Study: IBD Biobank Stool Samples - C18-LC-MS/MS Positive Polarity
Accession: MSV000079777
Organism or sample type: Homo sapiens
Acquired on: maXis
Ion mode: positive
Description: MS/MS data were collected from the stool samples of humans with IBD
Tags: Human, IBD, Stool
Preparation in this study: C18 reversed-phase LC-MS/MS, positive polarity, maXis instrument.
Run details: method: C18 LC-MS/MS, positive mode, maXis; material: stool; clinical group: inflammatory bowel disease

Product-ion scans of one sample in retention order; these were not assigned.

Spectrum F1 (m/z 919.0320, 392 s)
peakList = {102.0373: 344, 117.0559: 84, 124.0436: 397, 131.0311: 92, 133.0465: 999, 134.0490: 70, 146.0501: 329, 155.0526: 211, 168.0566: 132, 175.0437: 109, 177.0592: 647, 190.0626: 73, 199.0659: 90, 221.0719: 153}

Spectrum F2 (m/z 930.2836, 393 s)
peakList = {102.0369: 318, 117.0554: 91, 124.0432: 361, 131.0302: 91, 133.0460: 999, 134.0486: 65, 146.0496: 323, 155.0522: 200, 168.0560: 125, 175.0431: 111, 177.0587: 593, 199.0653: 85, 221.0715: 148, 265.0838: 72}

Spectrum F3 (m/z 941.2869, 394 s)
peakList = {102.0370: 301, 117.0558: 83, 124.0432: 368, 131.0304: 86, 133.0462: 999, 134.0490: 64, 146.0497: 327, 155.0524: 191, 168.0559: 131, 175.0436: 110, 177.0589: 607, 190.0623: 65, 199.0650: 85, 221.0717: 178}

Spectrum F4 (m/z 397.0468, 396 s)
peakList = {102.0160: 783, 124.0157: 851, 133.0187: 829, 136.9890: 704, 140.9975: 999, 147.9866: 851, 151.0214: 783, 155.0160: 749, 173.9891: 897, 181.8266: 806, 269.0611: 772, 271.0728: 806, 288.7417: 931, 301.9647: 806}

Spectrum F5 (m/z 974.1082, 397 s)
peakList = {102.0170: 316, 113.0037: 93, 117.0323: 88, 124.0193: 385, 131.0054: 88, 133.0202: 999, 146.0215: 309, 155.0219: 220, 168.0232: 151, 175.0097: 114, 177.0239: 652, 190.0251: 81, 199.0275: 84, 221.0283: 189}

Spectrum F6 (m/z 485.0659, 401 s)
peakList = {102.0189: 505, 124.0206: 336, 131.0079: 145, 133.0219: 999, 137.9658: 136, 137.9688: 180, 138.9868: 197, 146.0230: 364, 151.9882: 183, 173.9930: 166, 177.0279: 762, 221.0314: 234, 239.9989: 131, 393.0192: 137}

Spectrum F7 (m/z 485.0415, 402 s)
peakList = {102.0136: 729, 111.0160: 137, 124.0156: 399, 131.0023: 135, 133.0156: 999, 134.0177: 192, 138.9809: 146, 146.0174: 193, 173.9818: 182, 177.0193: 485, 195.9839: 93, 201.0630: 140, 358.9846: 97, 393.0032: 97}

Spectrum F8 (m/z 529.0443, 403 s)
peakList = {102.0140: 466, 111.0137: 94, 115.0143: 141, 124.0145: 372, 133.0166: 999, 134.0174: 76, 146.0173: 203, 155.0184: 105, 168.0195: 129, 175.0003: 100, 177.0188: 363, 221.0246: 111, 399.1176: 89, 437.0207: 84}

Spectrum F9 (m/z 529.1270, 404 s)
peakList = {102.0294: 541, 124.0340: 430, 130.0032: 142, 133.0374: 999, 134.0420: 164, 138.9989: 285, 146.0401: 226, 152.0021: 242, 155.0414: 219, 168.0414: 136, 174.0097: 160, 177.0448: 469, 492.0984: 158, 513.0914: 188}

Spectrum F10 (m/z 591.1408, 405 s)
peakList = {102.0295: 460, 124.0344: 347, 133.0368: 999, 144.0230: 297, 146.0385: 228, 155.0404: 190, 177.0458: 614, 180.0352: 445, 221.0574: 152, 301.0426: 833, 302.0468: 172, 303.0574: 177, 343.0379: 660, 344.0386: 232}

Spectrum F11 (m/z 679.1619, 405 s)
peakList = {102.0299: 393, 124.0349: 460, 133.0372: 999, 144.0230: 273, 146.0394: 316, 155.0408: 168, 166.0282: 258, 168.0457: 158, 177.0473: 670, 188.0343: 167, 190.0486: 130, 193.0401: 115, 210.0392: 146, 221.0570: 223}

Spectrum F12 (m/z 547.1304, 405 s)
peakList = {102.0299: 549, 115.0333: 97, 124.0347: 364, 133.0369: 999, 144.0240: 128, 146.0392: 250, 155.0407: 136, 166.0303: 109, 168.0435: 97, 177.0470: 797, 221.0549: 105, 393.0701: 95, 437.0736: 110, 481.0839: 82}
